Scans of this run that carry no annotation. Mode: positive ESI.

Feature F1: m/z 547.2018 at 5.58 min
m/z (Th) & rel_int % \\
233.0736 & 16 \\
336.3166 & 5 \\
337.0450 & 9 \\
337.1006 & 100 \\
338.1032 & 25 \\

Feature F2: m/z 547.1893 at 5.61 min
m/z (Th) & rel_int % \\
233.0714 & 16 \\
233.1041 & 5 \\
336.9825 & 5 \\
337.1011 & 100 \\
338.1086 & 23 \\
431.9343 & 5 \\

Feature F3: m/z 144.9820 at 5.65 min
m/z (Th) & rel_int % \\
121.9689 & 100 \\
144.9800 & 84 \\

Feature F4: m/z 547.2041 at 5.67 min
m/z (Th) & rel_int % \\
233.0772 & 20 \\
234.0711 & 5 \\
336.9938 & 5 \\
337.0344 & 9 \\
337.1003 & 100 \\
338.1049 & 22 \\
339.1064 & 5 \\
545.3648 & 12 \\

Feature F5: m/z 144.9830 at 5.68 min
m/z (Th) & rel_int % \\
103.9485 & 13 \\
121.9671 & 50 \\
122.9689 & 10 \\
127.1134 & 20 \\
131.9452 & 13 \\
144.9809 & 100 \\

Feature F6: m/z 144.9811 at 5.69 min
m/z (Th) & rel_int % \\
121.9339 & 11 \\
121.9672 & 100 \\
144.9809 & 51 \\

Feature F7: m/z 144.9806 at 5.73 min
m/z (Th) & rel_int % \\
103.9221 & 12 \\
103.9522 & 4 \\
121.9693 & 60 \\
127.0758 & 18 \\
139.9818 & 14 \\
144.9837 & 100 \\

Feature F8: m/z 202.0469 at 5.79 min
m/z (Th) & rel_int % \\
178.6714 & 5 \\
202.0491 & 100 \\

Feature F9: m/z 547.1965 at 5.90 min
m/z (Th) & rel_int % \\
233.0778 & 23 \\
234.0689 & 4 \\
325.0304 & 4 \\
337.0100 & 5 \\
337.0554 & 19 \\
337.0986 & 100 \\
337.9613 & 5 \\
338.0949 & 34 \\
545.3129 & 4 \\

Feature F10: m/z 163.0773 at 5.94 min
m/z (Th) & rel_int % \\
105.0098 & 17 \\
105.0354 & 49 \\
163.0748 & 100 \\

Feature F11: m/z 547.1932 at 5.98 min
m/z (Th) & rel_int % \\
233.0767 & 20 \\
337.1015 & 100 \\
338.1083 & 20 \\
339.0598 & 5 \\

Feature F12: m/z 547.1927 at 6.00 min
m/z (Th) & rel_int % \\
233.0232 & 5 \\
233.0809 & 13 \\
234.0811 & 6 \\
336.9995 & 5 \\
337.0529 & 10 \\
337.1055 & 100 \\
338.0130 & 5 \\
338.0627 & 5 \\
338.1041 & 22 \\
339.1202 & 5 \\

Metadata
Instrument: maXis
Method: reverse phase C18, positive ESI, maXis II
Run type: blank
Data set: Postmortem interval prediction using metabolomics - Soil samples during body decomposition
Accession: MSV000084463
